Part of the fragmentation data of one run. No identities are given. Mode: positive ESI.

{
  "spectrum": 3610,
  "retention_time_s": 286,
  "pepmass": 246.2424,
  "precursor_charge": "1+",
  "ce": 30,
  "msms": [[120.0659,42],[185.0325,40],[244.7264,39],[246.2422,999]]
}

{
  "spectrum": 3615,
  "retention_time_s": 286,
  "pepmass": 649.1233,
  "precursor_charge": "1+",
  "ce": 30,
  "msms": [[67.7936,286],[75.2438,311],[102.3191,285],[102.6437,318],[118.7730,294],[161.8306,302],[214.1907,999],[214.2031,654]]
}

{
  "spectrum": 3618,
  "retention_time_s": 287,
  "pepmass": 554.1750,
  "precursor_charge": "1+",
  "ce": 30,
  "msms": [[57.0705,346],[58.0077,303],[82.0904,361],[89.0601,999],[122.8596,288],[133.0860,376],[137.0941,330],[142.1801,378],[210.2693,533],[230.2701,324],[238.1046,337],[285.0105,377],[317.3933,313],[355.0690,331],[383.0093,318],[440.4824,361],[489.0082,374]]
}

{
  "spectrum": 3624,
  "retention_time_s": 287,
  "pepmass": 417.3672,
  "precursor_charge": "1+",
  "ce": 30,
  "msms": [[73.0473,433],[90.0112,117],[91.0577,369],[142.8560,126],[211.1147,247],[211.1299,999],[211.1434,143],[279.0148,134],[287.0042,162],[293.9030,139],[357.0681,494]]
}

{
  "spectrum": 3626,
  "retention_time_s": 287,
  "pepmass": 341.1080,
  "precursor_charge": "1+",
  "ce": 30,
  "msms": [[69.0623,63],[81.0704,64],[91.9007,59],[98.0994,72],[110.0056,57],[159.8081,70],[179.9446,66],[201.8484,61],[211.8283,75],[211.8480,424],[247.9010,62],[281.0509,208],[281.0677,65],[299.0604,999],[299.1352,58]]
}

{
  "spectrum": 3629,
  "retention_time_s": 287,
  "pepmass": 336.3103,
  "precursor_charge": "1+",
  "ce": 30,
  "msms": [[63.9331,404],[70.0534,448],[75.0710,425],[85.9566,382],[89.0602,999],[104.0833,451],[119.0559,403],[151.0966,793],[288.8711,524]]
}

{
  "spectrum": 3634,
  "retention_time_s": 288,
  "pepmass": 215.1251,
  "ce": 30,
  "msms": [[85.0876,72],[99.0418,136],[103.9974,66],[213.2348,382],[215.1250,999]]
}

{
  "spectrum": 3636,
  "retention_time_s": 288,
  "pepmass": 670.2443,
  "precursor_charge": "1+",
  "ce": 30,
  "msms": [[59.0611,347],[60.0563,330],[60.0814,999],[61.9827,148],[63.9504,193],[601.6964,229]]
}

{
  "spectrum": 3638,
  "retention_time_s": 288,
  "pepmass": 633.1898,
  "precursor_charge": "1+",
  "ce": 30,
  "msms": [[56.9604,494],[73.0473,723],[91.0577,977],[107.0435,490],[128.0949,500],[132.8932,463],[210.7582,999],[212.8767,533],[358.0676,694],[360.0620,523],[402.6859,562],[402.7166,514],[463.4524,633],[588.7697,577]]
}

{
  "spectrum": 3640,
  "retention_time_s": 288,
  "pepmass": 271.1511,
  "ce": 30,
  "msms": [[50.9471,60],[59.0526,59],[71.9234,64],[76.0698,62],[210.0999,161],[210.1102,999],[211.0933,100],[229.1038,143],[271.1507,795]]
}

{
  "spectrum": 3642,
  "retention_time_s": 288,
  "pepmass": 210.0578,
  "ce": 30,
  "msms": [[117.1549,149],[132.0950,150],[146.0293,207],[166.0094,157],[168.0764,999],[198.9911,172],[199.2115,151]]
}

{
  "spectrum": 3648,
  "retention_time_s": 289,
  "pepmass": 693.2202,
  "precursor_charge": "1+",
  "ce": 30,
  "msms": [[59.9247,296],[72.8831,293],[83.0609,999],[138.9681,284],[141.8813,287],[161.7977,311],[190.1030,291],[256.8965,329],[358.9263,383],[431.0569,298],[589.9418,291]]
}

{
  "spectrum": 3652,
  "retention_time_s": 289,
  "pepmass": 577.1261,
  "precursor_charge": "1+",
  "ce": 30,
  "msms": [[73.0473,415],[91.0578,235],[112.9234,92],[114.9730,109],[120.8552,95],[145.0676,116],[211.0643,200],[211.0765,999],[239.0948,280],[268.9781,104],[281.0517,118],[285.0098,324],[299.0618,244],[355.0695,346],[440.2902,138],[458.3971,114]]
}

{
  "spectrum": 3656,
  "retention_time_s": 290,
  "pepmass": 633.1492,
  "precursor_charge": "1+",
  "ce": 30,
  "msms": [[58.9558,32],[73.0474,42],[91.0578,43],[211.0345,79],[211.0468,263],[219.8792,39],[225.0610,28],[312.1929,31],[337.9344,29],[339.2225,28],[358.0680,36],[633.1487,999]]
}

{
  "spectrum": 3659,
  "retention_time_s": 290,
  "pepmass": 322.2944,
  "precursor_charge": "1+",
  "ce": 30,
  "msms": [[71.0860,43],[85.1016,49],[89.0602,85],[151.0960,70],[273.9117,43],[281.0511,168],[283.0308,62],[299.0611,999]]
}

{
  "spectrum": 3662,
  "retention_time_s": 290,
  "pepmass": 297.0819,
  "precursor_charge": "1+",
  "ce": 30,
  "msms": [[66.8908,175],[69.0811,198],[75.9787,210],[100.0759,233],[133.0318,201],[214.1602,999],[268.2403,194],[281.0504,409]]
}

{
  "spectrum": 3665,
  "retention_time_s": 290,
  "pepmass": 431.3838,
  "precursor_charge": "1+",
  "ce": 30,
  "msms": [[73.0473,999],[91.0576,856],[118.9095,170],[149.0448,207],[167.0551,364],[214.0505,912],[225.0423,183],[281.0443,185],[343.0130,255],[361.0258,755],[362.2717,198],[422.9653,175]]
}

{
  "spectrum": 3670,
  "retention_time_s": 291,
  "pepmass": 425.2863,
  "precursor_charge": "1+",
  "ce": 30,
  "msms": [[71.9101,83],[89.0600,163],[142.0956,75],[211.0200,151],[211.0299,999],[213.7591,103],[281.3004,80],[309.7682,81],[365.1939,105],[402.8800,97],[403.9918,83],[411.9696,90],[425.2873,666]]
}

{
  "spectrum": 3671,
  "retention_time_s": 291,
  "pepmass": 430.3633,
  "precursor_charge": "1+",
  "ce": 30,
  "msms": [[73.0473,682],[91.0576,999],[114.0738,180],[149.0448,404],[161.8352,132],[163.9369,121],[167.0551,747],[168.0549,202],[214.2250,647],[214.2345,141],[288.0631,146],[309.2993,118],[311.2944,175],[341.0161,153],[342.0180,200],[359.0278,417],[360.0275,824],[361.0248,161]]
}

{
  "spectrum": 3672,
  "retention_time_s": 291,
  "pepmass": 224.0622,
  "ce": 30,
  "msms": [[119.0853,254],[214.2022,486],[214.2156,999]]
}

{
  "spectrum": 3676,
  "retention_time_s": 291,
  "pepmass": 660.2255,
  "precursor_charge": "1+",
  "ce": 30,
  "msms": [[89.0600,999],[133.0859,335],[171.8002,284],[220.8747,280],[242.8668,346],[531.7639,310]]
}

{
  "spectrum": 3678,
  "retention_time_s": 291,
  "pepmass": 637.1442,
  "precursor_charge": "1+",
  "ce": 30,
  "msms": [[62.0007,665],[73.0825,681],[77.9418,788],[135.0713,853],[208.0394,933],[232.0564,888],[410.1734,719],[457.0010,999]]
}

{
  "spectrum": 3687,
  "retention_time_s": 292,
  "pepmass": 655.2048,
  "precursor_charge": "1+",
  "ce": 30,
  "msms": [[93.9024,877],[112.0350,999],[118.9609,934],[298.6843,972]]
}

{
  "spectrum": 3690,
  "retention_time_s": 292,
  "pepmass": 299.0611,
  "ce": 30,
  "msms": [[73.0869,39],[148.9435,36],[177.1141,36],[232.7988,43],[236.0711,39],[281.0504,166],[299.0611,999]]
}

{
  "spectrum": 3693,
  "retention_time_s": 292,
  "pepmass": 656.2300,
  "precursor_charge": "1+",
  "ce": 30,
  "msms": [[155.1548,95],[157.9925,80],[173.8115,81],[211.1475,188],[211.1570,999],[218.2537,78],[228.9330,86],[237.2972,88],[264.2386,94],[355.0692,205],[502.5891,106],[536.5716,86]]
}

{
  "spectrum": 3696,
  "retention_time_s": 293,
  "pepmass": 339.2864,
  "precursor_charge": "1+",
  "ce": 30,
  "msms": [[73.0473,166],[100.1289,150],[135.9948,147],[153.0138,143],[184.2021,144],[190.1663,142],[211.9598,288],[211.9732,999],[211.9859,185],[217.9110,163],[234.1771,163],[306.1696,156],[339.2862,683]]
}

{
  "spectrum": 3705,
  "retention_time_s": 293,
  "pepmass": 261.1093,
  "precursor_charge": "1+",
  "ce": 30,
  "msms": [[62.9823,57],[87.0919,35],[93.9689,28],[137.9048,28],[192.9393,44],[210.2171,45],[210.2256,245],[210.2384,224],[250.0740,38],[261.1092,999]]
}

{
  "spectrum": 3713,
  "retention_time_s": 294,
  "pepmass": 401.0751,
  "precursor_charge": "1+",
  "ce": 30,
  "msms": [[63.8833,139],[79.0838,147],[359.0276,999],[390.7963,172]]
}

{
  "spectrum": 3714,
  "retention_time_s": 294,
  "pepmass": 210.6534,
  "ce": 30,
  "msms": [[57.9524,361],[108.8595,352],[123.9192,425],[128.0191,999],[149.0598,943],[193.1335,426]]
}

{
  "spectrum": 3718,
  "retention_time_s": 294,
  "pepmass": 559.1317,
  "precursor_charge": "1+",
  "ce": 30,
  "msms": [[55.0549,999],[73.0473,318],[77.0119,275],[91.0577,441],[132.0340,289],[161.8885,360],[204.2526,369],[272.8463,295],[279.1801,304],[282.1931,380],[285.0089,784],[400.9843,418],[418.9958,693],[442.8781,312]]
}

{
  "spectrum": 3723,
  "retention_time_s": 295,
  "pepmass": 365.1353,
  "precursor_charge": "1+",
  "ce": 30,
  "msms": [[67.0386,129],[79.8820,104],[90.8858,120],[165.0854,125],[210.1528,999],[210.1656,738],[348.1419,122],[365.1350,840]]
}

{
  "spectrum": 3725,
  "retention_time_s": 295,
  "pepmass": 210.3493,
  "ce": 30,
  "msms": [[59.0498,184],[99.1247,175],[144.9647,152],[160.8842,177],[168.0764,999],[177.0828,141],[193.1329,361]]
}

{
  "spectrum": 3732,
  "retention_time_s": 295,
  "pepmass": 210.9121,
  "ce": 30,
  "msms": [[50.0668,311],[51.0171,225],[56.9260,226],[105.0036,376],[128.0196,734],[147.0500,688],[149.0594,999],[156.9085,258]]
}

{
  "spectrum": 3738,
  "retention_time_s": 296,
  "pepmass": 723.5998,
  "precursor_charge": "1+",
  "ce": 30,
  "msms": [[112.8641,240],[354.3148,277],[354.7712,246],[386.1439,256],[535.1918,337],[700.2482,278],[723.5991,999]]
}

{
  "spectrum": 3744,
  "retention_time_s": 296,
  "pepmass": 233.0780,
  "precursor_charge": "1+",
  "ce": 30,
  "msms": [[60.9061,135],[60.9088,164],[72.0553,154],[104.8613,149],[107.1220,165],[115.0276,152],[117.1228,157],[128.8611,167],[160.8447,153],[168.0187,170],[170.2171,151],[180.9215,156],[213.9529,313],[213.9660,734],[233.0777,999]]
}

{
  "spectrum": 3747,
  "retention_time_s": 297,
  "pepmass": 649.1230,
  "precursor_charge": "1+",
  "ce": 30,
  "msms": [[61.9731,602],[66.0951,473],[85.9542,609],[134.0792,563],[295.7556,619],[318.2690,618],[513.6856,885],[549.4007,588],[603.7742,999]]
}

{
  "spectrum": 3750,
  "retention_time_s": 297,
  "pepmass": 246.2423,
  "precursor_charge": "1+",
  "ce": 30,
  "msms": [[64.0767,57],[84.9601,101],[111.0335,49],[125.1632,63],[246.2422,999]]
}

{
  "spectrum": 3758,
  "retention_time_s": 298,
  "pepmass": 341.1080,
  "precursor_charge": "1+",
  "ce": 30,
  "msms": [[73.0473,62],[91.0577,44],[213.9556,108],[281.0502,181],[299.0610,999]]
}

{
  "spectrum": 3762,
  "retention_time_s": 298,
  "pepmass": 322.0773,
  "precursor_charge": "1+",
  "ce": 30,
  "msms": [[89.0601,52],[212.2086,170],[281.0509,140],[299.0610,999]]
}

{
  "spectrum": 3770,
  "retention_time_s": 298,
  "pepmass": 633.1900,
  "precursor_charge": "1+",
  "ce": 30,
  "msms": [[73.0472,345],[91.0577,250],[127.9464,152],[140.0801,167],[166.9646,176],[172.9415,138],[177.9931,161],[210.7572,999],[223.0632,200],[237.0019,185],[330.0083,188],[331.9425,156],[358.0682,207],[366.7762,157],[429.3884,192],[633.1965,153]]
}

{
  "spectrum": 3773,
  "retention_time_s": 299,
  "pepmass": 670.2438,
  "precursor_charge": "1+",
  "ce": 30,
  "msms": [[59.0610,172],[60.0563,195],[60.0814,999],[69.0373,66],[96.9420,83],[161.9174,67],[163.9558,59],[213.8068,186],[213.8194,178],[325.6599,64],[390.9258,57],[395.2563,77],[552.4062,60],[564.6598,66]]
}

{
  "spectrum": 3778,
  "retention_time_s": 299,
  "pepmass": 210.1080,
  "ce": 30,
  "msms": [[109.0775,185],[168.0546,267],[168.0766,999],[193.1327,296]]
}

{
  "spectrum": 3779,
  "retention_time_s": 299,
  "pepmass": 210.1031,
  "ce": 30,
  "msms": [[57.0122,145],[71.0114,152],[168.0765,999],[177.8390,167],[204.9048,142],[206.0617,155]]
}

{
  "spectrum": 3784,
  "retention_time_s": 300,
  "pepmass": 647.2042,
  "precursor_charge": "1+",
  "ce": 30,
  "msms": [[57.9205,798],[72.9374,819],[102.0340,791],[132.8449,720],[222.8892,896],[321.2316,945],[349.2783,913],[613.3951,975],[644.2785,999]]
}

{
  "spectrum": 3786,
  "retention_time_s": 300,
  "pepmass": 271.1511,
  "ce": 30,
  "msms": [[213.0732,347],[213.0873,436],[213.0987,243],[229.0014,360],[271.1511,999]]
}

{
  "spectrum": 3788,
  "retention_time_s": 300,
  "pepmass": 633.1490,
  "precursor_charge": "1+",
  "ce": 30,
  "msms": [[50.9594,30],[56.9482,31],[73.0473,56],[91.0578,41],[197.0409,36],[211.0326,84],[211.0444,358],[358.0665,44],[390.4189,42],[633.1490,999]]
}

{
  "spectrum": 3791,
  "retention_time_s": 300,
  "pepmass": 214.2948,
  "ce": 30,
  "msms": [[54.0036,403],[94.8921,405],[124.1625,394],[145.9566,401],[191.0241,999]]
}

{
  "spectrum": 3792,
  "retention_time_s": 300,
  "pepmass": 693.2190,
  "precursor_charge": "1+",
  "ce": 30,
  "msms": [[58.9857,78],[83.0608,999],[109.1361,76],[123.0413,84],[208.9967,85],[273.9627,79],[302.9668,84],[539.4691,101],[600.7232,100]]
}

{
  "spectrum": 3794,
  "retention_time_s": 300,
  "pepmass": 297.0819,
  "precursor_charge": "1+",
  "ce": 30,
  "msms": [[100.0757,493],[130.8536,159],[214.1877,464],[214.2003,511],[248.2018,187],[281.0504,999],[282.7375,177],[283.0297,833]]
}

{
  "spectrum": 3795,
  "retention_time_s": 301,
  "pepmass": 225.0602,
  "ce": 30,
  "msms": [[62.0759,340],[84.9601,581],[100.1123,627],[114.0410,284],[119.1137,345],[142.8612,446],[174.8829,330],[178.8828,351],[201.8980,999],[207.0321,693]]
}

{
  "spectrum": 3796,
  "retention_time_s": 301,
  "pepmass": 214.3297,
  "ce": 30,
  "msms": [[112.9261,206],[123.0702,220],[137.0775,202],[177.1470,197],[191.0239,711],[212.2096,752],[212.2225,999]]
}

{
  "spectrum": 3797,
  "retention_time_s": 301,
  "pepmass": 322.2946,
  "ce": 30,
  "msms": [[89.0601,49],[212.8267,60],[281.0504,130],[299.0609,999]]
}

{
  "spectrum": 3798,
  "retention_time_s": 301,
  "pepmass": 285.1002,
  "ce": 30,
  "msms": [[64.9729,72],[82.9258,65],[92.9773,66],[97.0763,148],[132.0201,62],[153.8210,77],[189.1019,126],[201.0370,82],[212.8067,265],[212.8212,220],[225.0423,275],[227.0221,72],[243.0833,110],[251.1023,68],[266.9989,164],[268.9780,999],[270.9576,115]]
}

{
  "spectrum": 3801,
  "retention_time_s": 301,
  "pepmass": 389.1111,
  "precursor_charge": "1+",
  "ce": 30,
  "msms": [[57.0681,340],[143.0837,321],[158.8185,329],[167.0551,456],[172.8816,332],[213.1268,999],[213.1395,940],[223.0632,606],[225.0425,553],[299.0616,510]]
}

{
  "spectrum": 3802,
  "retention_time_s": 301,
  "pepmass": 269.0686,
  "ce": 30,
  "msms": [[51.0538,116],[100.1099,98],[163.9943,108],[187.9014,335],[209.0111,168],[213.9032,485],[227.0217,999],[227.0395,178],[229.0006,349]]
}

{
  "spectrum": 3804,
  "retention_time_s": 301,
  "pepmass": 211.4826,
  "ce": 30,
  "msms": [[50.0013,313],[86.9927,398],[105.0337,564],[110.0087,383],[128.0191,999],[147.0498,659],[149.0598,788],[165.0607,442],[169.0348,496],[172.9279,394]]
}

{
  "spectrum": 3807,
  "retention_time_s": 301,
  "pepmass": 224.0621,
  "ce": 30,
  "msms": [[64.8842,65],[73.0651,72],[83.0636,74],[161.8825,109],[210.0648,287],[210.0777,999],[224.0633,212]]
}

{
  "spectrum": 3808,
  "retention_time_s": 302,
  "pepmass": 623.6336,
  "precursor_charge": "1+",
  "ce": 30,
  "msms": [[87.9140,57],[138.1436,55],[210.0545,141],[210.0654,999],[224.0165,57],[239.9329,51],[350.0608,59],[353.7975,70],[393.0050,54],[499.2966,58]]
}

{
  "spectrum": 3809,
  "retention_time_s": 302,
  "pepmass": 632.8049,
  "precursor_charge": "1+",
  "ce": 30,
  "msms": [[73.0473,999],[75.0441,236],[91.0576,234],[167.0554,199],[205.7563,170],[226.0616,195],[285.0100,226],[301.0581,220],[302.0594,182],[320.1594,206],[357.0682,232],[358.0673,387],[398.8748,194]]
}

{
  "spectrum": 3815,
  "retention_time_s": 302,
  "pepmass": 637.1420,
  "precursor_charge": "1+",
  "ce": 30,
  "msms": [[50.9929,755],[66.0827,725],[195.0596,739],[249.1519,999],[287.0747,756]]
}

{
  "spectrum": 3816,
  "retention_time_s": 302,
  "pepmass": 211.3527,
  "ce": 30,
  "msms": [[53.9147,179],[105.0034,275],[105.0337,322],[128.0191,999],[141.8175,195],[147.0501,434],[149.0593,614],[169.0341,393]]
}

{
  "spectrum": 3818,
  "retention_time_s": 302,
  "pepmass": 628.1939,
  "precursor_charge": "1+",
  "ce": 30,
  "msms": [[73.0473,945],[91.0577,183],[149.0448,123],[167.0552,80],[210.0492,112],[210.0694,59],[223.0632,601],[225.0427,119],[266.9985,136],[268.9782,63],[281.0506,197],[285.0089,559],[299.0605,269],[341.0168,149],[355.0444,59],[355.0691,999],[359.0276,243]]
}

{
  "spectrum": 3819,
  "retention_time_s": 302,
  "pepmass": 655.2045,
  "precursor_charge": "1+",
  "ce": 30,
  "msms": [[104.9720,860],[119.9091,765],[174.9812,807],[195.1789,882],[233.0224,896],[391.0653,999],[392.0690,886],[396.0475,979],[491.7528,880],[499.1469,835],[572.2620,920],[647.7912,926]]
}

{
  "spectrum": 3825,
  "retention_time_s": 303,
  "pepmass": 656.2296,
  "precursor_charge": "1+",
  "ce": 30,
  "msms": [[53.0336,117],[71.1014,124],[73.0473,239],[76.8769,117],[91.0578,156],[147.8286,112],[155.1401,119],[211.1545,999],[211.1666,424],[211.1754,155],[223.0629,159],[351.2181,127],[354.0062,139],[355.0675,232],[425.3353,123],[581.2328,166],[608.4987,125]]
}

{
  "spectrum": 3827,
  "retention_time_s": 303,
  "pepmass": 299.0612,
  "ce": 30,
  "msms": [[71.9711,15],[101.1130,16],[195.1377,14],[214.8676,14],[281.0507,167],[283.0296,31],[285.0275,15],[296.0761,15],[299.0610,999]]
}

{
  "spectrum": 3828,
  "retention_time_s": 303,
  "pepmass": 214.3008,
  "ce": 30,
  "msms": [[59.4196,270],[72.2856,314],[74.0181,300],[82.5780,322],[106.6486,280],[128.2197,285],[191.0236,999]]
}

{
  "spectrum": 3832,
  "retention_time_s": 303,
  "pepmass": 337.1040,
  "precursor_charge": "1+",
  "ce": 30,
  "msms": [[57.4073,140],[61.9877,148],[63.3156,120],[81.5858,118],[186.3299,165],[302.5510,461],[302.5719,246],[308.8743,137],[337.1041,999]]
}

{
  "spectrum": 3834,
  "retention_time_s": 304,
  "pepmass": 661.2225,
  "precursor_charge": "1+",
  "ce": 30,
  "msms": [[70.9929,714],[80.0065,738],[92.1148,708],[158.1837,719],[213.2504,709],[355.6766,656],[359.9640,730],[600.6564,999]]
}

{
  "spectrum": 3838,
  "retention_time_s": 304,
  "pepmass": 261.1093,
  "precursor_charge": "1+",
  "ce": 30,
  "msms": [[51.9545,50],[97.0046,55],[132.8302,52],[162.8735,52],[195.1893,53],[202.2384,46],[211.9088,459],[250.2885,51],[261.1091,999]]
}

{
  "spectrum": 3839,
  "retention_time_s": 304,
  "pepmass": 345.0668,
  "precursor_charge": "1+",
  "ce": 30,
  "msms": [[50.0726,104],[268.9777,999],[285.0088,810],[288.1823,95]]
}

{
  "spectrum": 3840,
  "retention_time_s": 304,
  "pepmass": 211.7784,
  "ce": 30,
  "msms": [[89.0602,999],[95.0431,308],[111.0857,338],[133.0858,847],[195.1223,919]]
}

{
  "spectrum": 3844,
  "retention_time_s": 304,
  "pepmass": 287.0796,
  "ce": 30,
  "msms": [[112.9430,68],[133.1347,62],[155.1731,58],[158.9211,74],[177.0670,348],[187.8521,65],[227.0219,264],[229.0011,86],[268.9778,999],[270.9748,134]]
}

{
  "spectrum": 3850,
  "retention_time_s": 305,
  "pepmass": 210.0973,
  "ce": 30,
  "msms": [[102.9540,168],[148.1265,160],[168.0764,999]]
}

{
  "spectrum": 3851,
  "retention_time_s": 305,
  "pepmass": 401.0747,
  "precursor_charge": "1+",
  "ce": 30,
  "msms": [[52.9091,71],[56.0400,64],[73.0474,125],[83.0915,63],[90.8598,65],[195.0377,78],[211.0691,191],[211.0817,635],[238.0223,74],[341.0175,159],[359.0275,999]]
}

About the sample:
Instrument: Thermo Q Exactive HF-X Orbitrap
Run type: pooled QC
Method: reversed phase C30, polarity switching
Run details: chromatography: Reversed phase; Thermo Accucore C30 (150 x 2.1 mm, 2.6 µm); material: Blood (plasma); sec fraction: QC Pool
Title: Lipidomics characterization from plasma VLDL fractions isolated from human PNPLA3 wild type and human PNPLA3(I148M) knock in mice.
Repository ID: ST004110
